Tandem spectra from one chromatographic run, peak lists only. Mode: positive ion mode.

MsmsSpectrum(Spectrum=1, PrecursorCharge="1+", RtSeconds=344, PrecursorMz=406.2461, msms={83.0497: 4, 85.0653: 6, 111.0443: 6, 127.0755: 4, 129.0911: 58, 130.0944: 5, 155.0703: 100, 156.0736: 10, 173.0810: 6, 217.1069: 12, 345.1906: 49, 346.1941: 12, 389.1804: 13})

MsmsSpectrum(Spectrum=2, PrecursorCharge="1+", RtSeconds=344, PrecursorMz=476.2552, msms={83.0497: 6, 87.0931: 5, 89.1079: 5, 111.0444: 17, 113.0600: 21, 123.0823: 14, 123.0934: 30, 129.0911: 20, 155.0703: 100, 156.0739: 8, 173.0809: 15, 199.0995: 12, 217.1069: 17, 297.1293: 5, 389.1804: 6, 415.1960: 30, 416.1987: 9, 433.2072: 6})

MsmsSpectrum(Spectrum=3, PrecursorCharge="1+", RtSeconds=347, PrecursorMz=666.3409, msms={83.0498: 6, 111.0444: 16, 129.0547: 5, 149.0710: 4, 155.0703: 100, 156.0736: 10, 173.0809: 24, 217.1070: 31, 251.0802: 7, 273.0644: 4, 389.1803: 4, 605.2809: 5, 649.3063: 41, 650.3095: 16})

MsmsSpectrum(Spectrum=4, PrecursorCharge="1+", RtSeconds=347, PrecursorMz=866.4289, msms={83.0497: 6, 111.0443: 20, 129.0547: 8, 155.0702: 100, 156.0735: 11, 173.0808: 39, 217.1069: 30, 389.1804: 9, 433.2066: 6, 849.4106: 13, 850.4135: 8})

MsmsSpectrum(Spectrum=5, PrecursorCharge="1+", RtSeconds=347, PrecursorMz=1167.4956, msms={155.0704: 3, 219.0789: 1, 473.2098: 1, 475.2113: 1, 543.2462: 1, 689.3060: 1, 717.2988: 1, 975.4607: 1, 1123.5176: 1, 1124.5276: 2, 1167.4932: 100})

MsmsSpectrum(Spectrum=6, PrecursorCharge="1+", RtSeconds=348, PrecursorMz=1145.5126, msms={83.0497: 7, 111.0443: 16, 127.0754: 4, 129.0547: 5, 155.0702: 100, 156.0735: 8, 173.0809: 27, 217.1069: 32, 219.0763: 37, 220.0796: 4, 261.1330: 7, 263.1024: 4, 281.1128: 5, 325.1390: 6, 389.1803: 6, 433.2067: 13, 435.1746: 5, 649.3058: 7})

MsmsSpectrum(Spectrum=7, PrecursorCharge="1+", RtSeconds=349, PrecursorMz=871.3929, msms={155.0722: 1, 871.3927: 100})

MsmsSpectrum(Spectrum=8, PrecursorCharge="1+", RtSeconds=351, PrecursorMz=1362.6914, msms={83.0497: 7, 89.0602: 8, 111.0443: 16, 127.0755: 5, 129.0547: 5, 137.0597: 5, 155.0702: 100, 156.0735: 7, 173.0808: 33, 199.0964: 5, 217.1069: 25, 261.1330: 7, 389.1802: 7, 433.2068: 6})

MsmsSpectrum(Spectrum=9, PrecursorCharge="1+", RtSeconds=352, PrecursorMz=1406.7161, msms={83.0497: 7, 89.0602: 9, 111.0443: 16, 127.0754: 4, 129.0547: 5, 133.0859: 4, 137.0596: 5, 155.0703: 100, 156.0735: 7, 173.0809: 31, 199.0965: 6, 217.1070: 26, 261.1331: 9, 389.1804: 7, 433.2070: 8})

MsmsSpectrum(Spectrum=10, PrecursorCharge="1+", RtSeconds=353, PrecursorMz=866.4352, msms={83.0497: 6, 101.0601: 5, 111.0443: 19, 129.0547: 8, 155.0702: 100, 156.0735: 12, 173.0808: 36, 217.1069: 28, 218.1104: 4, 389.1804: 9, 433.2068: 7, 849.4111: 13, 850.4137: 7})

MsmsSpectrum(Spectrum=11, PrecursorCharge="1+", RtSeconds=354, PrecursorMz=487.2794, msms={123.0806: 100, 124.0840: 9, 155.0702: 10, 175.0502: 11, 193.0608: 48, 194.0643: 5, 297.1231: 8, 315.1336: 29, 316.1363: 7, 411.2275: 34, 412.2309: 12})

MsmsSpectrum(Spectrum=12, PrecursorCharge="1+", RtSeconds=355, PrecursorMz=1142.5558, msms={83.0497: 6, 111.0443: 14, 127.0755: 4, 129.0547: 4, 155.0702: 100, 156.0735: 8, 173.0808: 24, 217.1069: 24, 389.1802: 5, 433.2064: 7, 1081.5054: 6, 1082.5099: 5})

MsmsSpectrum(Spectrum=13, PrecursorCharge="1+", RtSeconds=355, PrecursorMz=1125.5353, msms={83.0497: 6, 111.0443: 15, 127.0755: 4, 129.0547: 5, 155.0702: 100, 156.0735: 8, 173.0808: 24, 217.1069: 23, 261.1331: 5, 389.1804: 6, 433.2068: 7})

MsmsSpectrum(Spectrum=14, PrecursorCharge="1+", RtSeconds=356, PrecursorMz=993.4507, msms={83.0497: 7, 111.0443: 17, 127.0755: 4, 129.0547: 5, 155.0702: 100, 156.0734: 8, 173.0808: 41, 217.1069: 29, 345.1541: 4, 389.1802: 12, 433.2066: 5, 605.2805: 4, 993.4509: 4})

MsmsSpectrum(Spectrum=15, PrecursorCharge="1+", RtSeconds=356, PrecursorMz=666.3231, msms={83.0497: 6, 89.0611: 7, 103.0757: 29, 111.0443: 14, 133.0860: 5, 147.1034: 7, 155.0702: 100, 156.0759: 9, 173.0808: 29, 217.1069: 36, 261.1324: 4, 297.1902: 5, 389.1801: 6, 397.2118: 10, 433.2078: 6, 605.2817: 5, 649.3062: 44, 650.3091: 16})

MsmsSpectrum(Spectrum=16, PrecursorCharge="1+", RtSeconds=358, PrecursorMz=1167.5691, msms={83.0507: 5, 85.0775: 11, 87.0931: 100, 88.0771: 5, 88.0964: 5, 89.1078: 7, 111.0456: 12, 113.0613: 4, 129.0564: 5, 155.0702: 94, 156.0759: 9, 173.0809: 23, 217.1071: 25, 251.0845: 11, 389.1886: 5, 433.2059: 9, 1081.5089: 13, 1082.5131: 8})

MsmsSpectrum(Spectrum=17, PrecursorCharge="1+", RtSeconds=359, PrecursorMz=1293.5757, msms={83.0497: 9, 111.0457: 24, 149.0729: 28, 155.0702: 100, 156.0740: 7, 173.0808: 26, 175.0504: 6, 193.0971: 24, 213.1023: 7, 217.1069: 35, 219.0763: 33, 231.1130: 8, 241.0969: 7, 259.1075: 34, 261.1328: 7, 303.1335: 8, 365.1703: 20, 433.2068: 14})

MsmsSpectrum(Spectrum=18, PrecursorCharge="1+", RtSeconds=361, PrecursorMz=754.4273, msms={87.0446: 4, 89.0603: 12, 95.0163: 5, 103.0757: 100, 104.0803: 5, 111.0445: 6, 133.0861: 6, 147.0471: 10, 147.1015: 29, 155.0702: 31, 173.0809: 8, 191.0763: 5, 195.0507: 5, 217.1069: 10, 225.0431: 5, 237.0793: 7, 255.0892: 5, 397.2119: 4})

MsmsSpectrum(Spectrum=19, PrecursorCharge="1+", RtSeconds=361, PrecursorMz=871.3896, msms={89.0604: 5, 103.0758: 13, 111.0445: 5, 129.0564: 1, 133.0877: 3, 147.1037: 4, 155.0702: 20, 156.0754: 3, 173.0810: 8, 193.0979: 2, 217.1071: 6, 219.0781: 2, 259.1107: 1, 261.1359: 1, 397.2116: 5, 398.2235: 3, 433.2157: 3, 871.3923: 100})

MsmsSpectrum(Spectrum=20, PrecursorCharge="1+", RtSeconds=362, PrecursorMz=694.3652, msms={83.0505: 7, 89.0602: 10, 99.0445: 35, 101.0602: 17, 103.0769: 21, 111.0456: 22, 129.0549: 7, 129.0912: 37, 147.1037: 6, 155.0702: 100, 156.0737: 9, 173.0808: 25, 208.1050: 6, 217.1069: 38, 315.1434: 7, 345.1915: 7, 433.2069: 11, 649.3086: 6})

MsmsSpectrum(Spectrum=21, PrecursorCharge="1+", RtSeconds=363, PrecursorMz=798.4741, msms={87.0446: 4, 89.0602: 50, 103.0757: 94, 104.0791: 5, 111.0443: 4, 123.0806: 11, 133.0860: 43, 147.1015: 36, 155.0702: 14, 173.0812: 5, 177.1122: 14, 217.1070: 5, 219.0763: 22, 397.2119: 100, 398.2152: 27, 429.2692: 23, 430.2725: 6, 441.2378: 7})

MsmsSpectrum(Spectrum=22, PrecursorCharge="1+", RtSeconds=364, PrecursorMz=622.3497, msms={89.0602: 8, 103.0757: 100, 104.0790: 6, 111.0457: 5, 147.0473: 9, 147.1015: 27, 155.0702: 21, 169.0345: 5, 173.0809: 8, 183.0531: 6, 191.0735: 4, 195.0503: 19, 217.1069: 9, 221.0657: 7, 225.0426: 7, 237.0792: 9, 255.0897: 5, 605.2796: 5})

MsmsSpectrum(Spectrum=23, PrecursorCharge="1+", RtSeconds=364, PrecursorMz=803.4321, msms={83.0506: 2, 89.0612: 2, 103.0758: 11, 111.0445: 4, 129.0563: 2, 147.1036: 2, 155.0703: 19, 156.0757: 1, 173.0833: 6, 208.1049: 2, 217.1070: 5, 261.1378: 1, 433.2464: 5, 451.2511: 14, 452.2532: 3, 625.2939: 17, 626.2972: 6, 803.4291: 100})

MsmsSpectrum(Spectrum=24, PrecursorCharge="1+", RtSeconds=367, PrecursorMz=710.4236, msms={89.0602: 52, 103.0757: 100, 104.0791: 6, 111.0444: 7, 123.0806: 11, 133.0860: 41, 147.1015: 43, 155.0702: 27, 173.0809: 10, 177.1121: 13, 217.1069: 8, 219.0762: 21, 341.2167: 55, 342.2202: 10, 397.2119: 91, 398.2153: 27, 441.2372: 5})

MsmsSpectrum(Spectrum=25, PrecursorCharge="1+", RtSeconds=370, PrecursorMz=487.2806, msms={83.0861: 6, 123.0806: 100, 124.0839: 9, 175.0501: 10, 193.0607: 55, 194.0642: 5, 297.1230: 14, 315.1335: 32, 316.1370: 6, 371.1963: 5, 411.2275: 34, 412.2307: 11})

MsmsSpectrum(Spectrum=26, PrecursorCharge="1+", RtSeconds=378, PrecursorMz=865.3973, msms={83.0497: 8, 103.0757: 10, 111.0444: 18, 127.0755: 4, 129.0547: 5, 155.0702: 100, 156.0735: 9, 173.0809: 26, 217.1069: 24, 389.1808: 8, 433.2066: 10, 865.4052: 11})

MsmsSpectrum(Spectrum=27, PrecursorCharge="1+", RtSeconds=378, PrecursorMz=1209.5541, msms={83.0498: 7, 111.0443: 18, 127.0770: 6, 129.0563: 5, 155.0703: 100, 156.0736: 8, 173.0808: 41, 217.1070: 30, 218.1134: 4, 389.1796: 11, 433.2148: 8, 605.2931: 4})

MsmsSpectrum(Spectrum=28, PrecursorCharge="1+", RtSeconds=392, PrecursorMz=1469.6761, msms={83.0497: 7, 111.0444: 16, 127.0755: 4, 129.0547: 5, 155.0703: 100, 156.0736: 6, 173.0809: 25, 217.1070: 25, 389.1803: 7, 433.2068: 6})

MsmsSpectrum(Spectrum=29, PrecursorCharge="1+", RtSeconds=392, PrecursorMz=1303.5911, msms={79.8918: 1, 87.9942: 1, 137.8269: 1, 155.0703: 11, 173.0820: 2, 174.9397: 1, 177.0547: 1, 237.7586: 1, 251.0009: 1, 275.0348: 1, 596.0585: 2, 659.5539: 2, 827.3729: 2, 886.2360: 2, 1303.5919: 100})

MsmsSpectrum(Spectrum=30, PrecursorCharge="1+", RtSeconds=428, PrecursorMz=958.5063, msms={89.0602: 8, 103.0757: 91, 133.0858: 6, 147.1015: 21, 155.0702: 15, 173.0811: 4, 268.9775: 5, 283.0302: 22, 284.0306: 6, 285.0092: 25, 286.0099: 5, 297.0457: 100, 298.0462: 27, 299.0432: 9, 301.0405: 6, 303.0188: 5, 309.0453: 6, 341.0721: 5})

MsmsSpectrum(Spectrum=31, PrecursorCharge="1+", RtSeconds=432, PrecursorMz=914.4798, msms={89.0602: 9, 103.0757: 81, 104.0790: 5, 133.0858: 6, 147.1015: 19, 155.0702: 8, 268.9778: 5, 283.0301: 22, 284.0300: 6, 285.0091: 22, 286.0108: 6, 297.0457: 100, 298.0463: 28, 299.0431: 7, 301.0408: 6, 303.0192: 5, 309.0451: 5, 341.0719: 4})

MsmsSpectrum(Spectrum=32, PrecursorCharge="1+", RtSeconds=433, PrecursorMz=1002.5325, msms={89.0602: 10, 103.0757: 100, 111.0443: 7, 147.0472: 7, 147.1014: 22, 155.0701: 28, 173.0807: 7, 217.1068: 7, 268.9778: 6, 283.0301: 22, 285.0093: 25, 286.0101: 7, 297.0457: 92, 298.0465: 25, 299.0433: 6, 301.0410: 8, 309.0456: 6, 341.0717: 6})

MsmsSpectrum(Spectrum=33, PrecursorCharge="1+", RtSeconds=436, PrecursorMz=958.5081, msms={89.0602: 9, 103.0757: 99, 111.0442: 5, 133.0860: 5, 147.0470: 6, 147.1014: 21, 155.0701: 22, 173.0807: 6, 283.0301: 22, 284.0302: 6, 285.0091: 26, 286.0096: 6, 297.0456: 100, 298.0461: 26, 299.0431: 8, 301.0406: 7, 303.0183: 5, 341.0716: 7})

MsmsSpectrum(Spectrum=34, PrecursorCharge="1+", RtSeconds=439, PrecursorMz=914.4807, msms={89.0602: 8, 103.0757: 87, 104.0790: 6, 147.0470: 5, 147.1015: 19, 155.0702: 6, 268.9781: 4, 283.0300: 21, 284.0307: 6, 285.0093: 22, 285.0450: 4, 286.0093: 5, 297.0457: 100, 298.0462: 27, 299.0431: 8, 301.0405: 7, 309.0454: 5, 341.0727: 5})

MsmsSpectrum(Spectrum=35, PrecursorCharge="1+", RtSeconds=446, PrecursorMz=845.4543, msms={87.0455: 1, 89.0602: 2, 95.0174: 1, 103.0757: 9, 104.0802: 1, 133.0860: 1, 147.0474: 1, 147.1016: 2, 155.0701: 1, 281.2518: 1, 843.4581: 1, 845.4534: 100})

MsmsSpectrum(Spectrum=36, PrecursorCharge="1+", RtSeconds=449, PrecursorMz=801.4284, msms={87.0446: 1, 95.0173: 1, 103.0757: 8, 104.0802: 1, 133.0860: 1, 147.0490: 1, 147.1016: 2, 155.0723: 1, 281.2469: 1, 413.2656: 3, 801.4268: 100})

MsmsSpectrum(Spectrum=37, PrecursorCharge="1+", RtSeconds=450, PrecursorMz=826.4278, msms={89.0602: 14, 95.0164: 6, 103.0757: 100, 104.0790: 6, 133.0858: 9, 147.0472: 8, 147.1015: 23, 155.0702: 6, 193.0968: 5, 283.0301: 16, 284.0297: 5, 285.0093: 14, 297.0458: 94, 298.0464: 25, 299.0425: 8, 301.0397: 6, 341.0718: 6})

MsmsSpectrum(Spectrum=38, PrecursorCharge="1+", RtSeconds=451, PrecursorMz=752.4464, msms={87.0446: 4, 89.0602: 11, 103.0757: 100, 104.0790: 5, 115.0756: 5, 117.0912: 4, 133.0860: 6, 147.0472: 10, 147.1015: 31, 159.1016: 5, 191.0732: 5, 207.0866: 6, 221.0841: 6, 239.0948: 33, 240.0955: 7, 251.1127: 5, 752.4461: 11})

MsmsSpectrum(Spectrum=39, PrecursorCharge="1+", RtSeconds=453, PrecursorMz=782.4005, msms={89.0602: 13, 95.0163: 5, 103.0757: 100, 104.0790: 4, 133.0860: 7, 147.0471: 6, 147.1015: 20, 155.0703: 5, 193.0974: 4, 283.0302: 13, 285.0094: 10, 297.0457: 75, 298.0463: 22, 299.0420: 7})

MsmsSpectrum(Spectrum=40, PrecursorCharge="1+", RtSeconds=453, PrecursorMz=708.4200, msms={89.0602: 10, 103.0757: 100, 104.0790: 5, 115.0756: 5, 133.0860: 6, 147.0472: 11, 147.1015: 27, 159.1015: 4, 191.0732: 4, 207.0866: 5, 221.0840: 6, 239.0948: 28, 240.0955: 7, 251.1127: 5, 708.4203: 8})

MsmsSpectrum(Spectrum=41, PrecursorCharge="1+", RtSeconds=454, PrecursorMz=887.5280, msms={89.0602: 3, 103.0757: 19, 133.0860: 2, 147.1016: 4, 155.0700: 3, 577.3674: 2, 595.3822: 8, 596.3853: 4, 657.3355: 2, 743.4446: 47, 744.4481: 23, 745.4534: 3, 769.4227: 4, 787.4344: 11, 788.4344: 6, 887.5276: 100})

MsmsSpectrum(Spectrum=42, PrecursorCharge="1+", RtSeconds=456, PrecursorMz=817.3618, msms={87.0444: 1, 89.0602: 3, 95.0163: 2, 103.0757: 25, 104.0790: 1, 131.0340: 1, 133.0861: 2, 147.0471: 2, 147.1015: 5, 155.0699: 2, 301.0592: 2, 302.0602: 2, 303.0560: 3, 344.9762: 2, 359.0294: 1, 817.3666: 100})

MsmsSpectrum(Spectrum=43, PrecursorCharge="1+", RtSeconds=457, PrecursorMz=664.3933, msms={89.0602: 8, 103.0757: 100, 104.0790: 5, 115.0755: 4, 133.0859: 5, 147.0471: 12, 147.1014: 26, 159.1015: 4, 191.0731: 4, 207.0865: 7, 221.0840: 5, 239.0947: 25, 240.0955: 5, 251.1126: 6, 664.3941: 9})

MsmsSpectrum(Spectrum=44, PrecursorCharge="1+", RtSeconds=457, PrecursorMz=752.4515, msms={87.0446: 5, 89.0602: 18, 103.0757: 100, 104.0790: 6, 117.0912: 4, 133.0859: 10, 147.0471: 9, 147.1015: 27, 221.0841: 4, 239.0947: 23, 240.0956: 4, 299.0614: 47, 300.0620: 31, 301.0591: 20, 752.4507: 5})

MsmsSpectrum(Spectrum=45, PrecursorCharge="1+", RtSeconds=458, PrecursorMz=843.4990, msms={89.0612: 4, 103.0757: 30, 133.0860: 3, 147.0491: 2, 147.1035: 6, 155.0698: 4, 275.1469: 2, 319.1718: 2, 533.3430: 2, 551.3557: 8, 552.3583: 3, 699.4186: 50, 700.4216: 25, 701.4244: 3, 725.3963: 3, 743.4085: 13, 744.4119: 6, 843.5011: 100})

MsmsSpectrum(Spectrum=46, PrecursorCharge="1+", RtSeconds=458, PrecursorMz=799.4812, msms={89.0619: 4, 103.0700: 3, 103.0776: 19, 147.1039: 4, 155.0724: 3, 275.1464: 4, 301.0580: 2, 319.1721: 3, 363.1987: 2, 507.3292: 8, 508.3321: 3, 655.3922: 44, 656.3954: 21, 657.3961: 3, 681.3714: 3, 699.3821: 13, 700.3849: 6, 799.4816: 100})

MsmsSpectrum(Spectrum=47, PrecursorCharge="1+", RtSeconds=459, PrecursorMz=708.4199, msms={89.0602: 10, 103.0757: 100, 104.0791: 5, 115.0757: 5, 133.0859: 6, 147.0472: 10, 147.1015: 30, 159.1015: 5, 191.0732: 4, 207.0868: 5, 239.0947: 26, 240.0957: 6, 251.1125: 6, 708.4211: 10})

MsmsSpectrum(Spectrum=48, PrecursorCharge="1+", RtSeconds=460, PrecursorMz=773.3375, msms={87.0454: 1, 89.0602: 3, 91.0579: 2, 95.0164: 2, 103.0757: 18, 104.0791: 1, 133.0860: 2, 147.0472: 2, 147.1015: 4, 155.0700: 1, 225.0430: 1, 301.0590: 1, 302.0611: 2, 303.0627: 3, 344.9825: 2, 359.0298: 1, 415.0439: 1, 773.3398: 100})

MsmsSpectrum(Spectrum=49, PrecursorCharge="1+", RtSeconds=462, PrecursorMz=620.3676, msms={89.0602: 6, 103.0757: 100, 104.0790: 5, 147.0471: 11, 147.1015: 29, 181.0710: 6, 191.0731: 4, 207.0866: 10, 221.0839: 4, 239.0947: 22, 240.0953: 5, 251.1127: 10, 620.3672: 8})

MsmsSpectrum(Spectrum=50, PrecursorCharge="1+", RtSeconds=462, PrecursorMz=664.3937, msms={89.0602: 7, 103.0757: 100, 104.0790: 5, 133.0860: 5, 147.0471: 11, 147.1015: 25, 181.0709: 4, 191.0732: 4, 207.0866: 7, 221.0839: 4, 239.0947: 24, 240.0953: 6, 251.1127: 5, 664.3937: 8})

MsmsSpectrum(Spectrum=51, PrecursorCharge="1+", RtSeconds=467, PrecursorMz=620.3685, msms={89.0602: 11, 91.0579: 4, 103.0757: 100, 104.0790: 6, 133.0860: 6, 147.0471: 9, 147.1015: 26, 181.0711: 4, 207.0866: 8, 221.0838: 5, 239.0947: 25, 240.0956: 6, 251.1124: 8, 299.0613: 23, 300.0620: 22, 301.0590: 15, 620.3687: 6})

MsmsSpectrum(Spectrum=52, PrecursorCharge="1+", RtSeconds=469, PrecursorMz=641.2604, msms={89.0602: 2, 91.0578: 1, 95.0173: 1, 103.0757: 9, 104.0802: 1, 133.0876: 1, 147.0471: 1, 147.1014: 2, 225.0464: 1, 301.0593: 1, 302.0594: 1, 303.0564: 2, 359.0280: 1, 641.2620: 100})

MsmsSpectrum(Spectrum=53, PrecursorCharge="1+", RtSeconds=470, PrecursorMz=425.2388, msms={103.0758: 100, 104.0803: 6, 147.1015: 15, 163.0604: 6, 167.0554: 7, 181.0710: 23, 207.0867: 13})

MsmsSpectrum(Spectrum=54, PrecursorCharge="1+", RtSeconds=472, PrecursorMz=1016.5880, msms={103.0757: 100, 104.0790: 5, 147.0471: 6, 147.1015: 28, 181.0710: 7, 207.0866: 10, 225.0427: 9, 251.1126: 6})

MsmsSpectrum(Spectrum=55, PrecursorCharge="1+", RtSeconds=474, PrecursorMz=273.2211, msms={81.0714: 18, 83.0871: 15, 95.0872: 23, 97.0664: 100, 107.0872: 17, 109.1029: 20, 111.0822: 70, 121.1030: 14, 123.0823: 21, 135.0825: 21, 145.1034: 20, 149.0984: 35, 163.1141: 33, 177.1665: 19, 189.1668: 23, 201.1671: 71, 202.1704: 14, 255.2153: 21})

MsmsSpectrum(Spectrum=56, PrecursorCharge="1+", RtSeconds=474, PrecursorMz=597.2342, msms={87.0446: 1, 89.0602: 3, 91.0579: 3, 95.0174: 2, 103.0757: 12, 104.0792: 1, 133.0859: 2, 145.0699: 1, 147.0471: 3, 147.1016: 2, 191.0739: 1, 225.0462: 1, 285.0092: 1, 299.0609: 1, 303.0628: 1, 309.2794: 1, 359.0355: 1, 597.2359: 100})

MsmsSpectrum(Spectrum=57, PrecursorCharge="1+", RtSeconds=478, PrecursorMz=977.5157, msms={87.0455: 1, 89.0612: 3, 95.0174: 2, 103.0757: 27, 104.0805: 1, 133.0860: 2, 147.0492: 2, 147.1036: 6, 212.0508: 2, 977.5137: 100})

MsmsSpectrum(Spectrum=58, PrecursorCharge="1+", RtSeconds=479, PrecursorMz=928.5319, msms={103.0758: 100, 104.0791: 5, 147.1015: 28, 181.0710: 8, 207.0867: 11, 225.0428: 7, 251.1127: 7})

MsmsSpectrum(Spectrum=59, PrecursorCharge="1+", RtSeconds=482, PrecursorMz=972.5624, msms={89.0602: 4, 91.0579: 5, 103.0757: 100, 104.0790: 5, 147.0472: 5, 147.1015: 24, 181.0712: 4, 207.0867: 5, 225.0426: 12, 311.0977: 8})

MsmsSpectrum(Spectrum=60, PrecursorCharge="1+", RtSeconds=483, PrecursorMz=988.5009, msms={89.0602: 7, 91.0579: 12, 103.0757: 100, 104.0790: 5, 107.0526: 11, 133.0679: 6, 147.0470: 5, 147.1015: 24, 285.0099: 5, 359.0280: 12, 371.0644: 58, 372.0654: 20, 373.0624: 6, 383.0645: 6})

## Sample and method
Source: Homo sapiens
Acquired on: Q Exactive
Study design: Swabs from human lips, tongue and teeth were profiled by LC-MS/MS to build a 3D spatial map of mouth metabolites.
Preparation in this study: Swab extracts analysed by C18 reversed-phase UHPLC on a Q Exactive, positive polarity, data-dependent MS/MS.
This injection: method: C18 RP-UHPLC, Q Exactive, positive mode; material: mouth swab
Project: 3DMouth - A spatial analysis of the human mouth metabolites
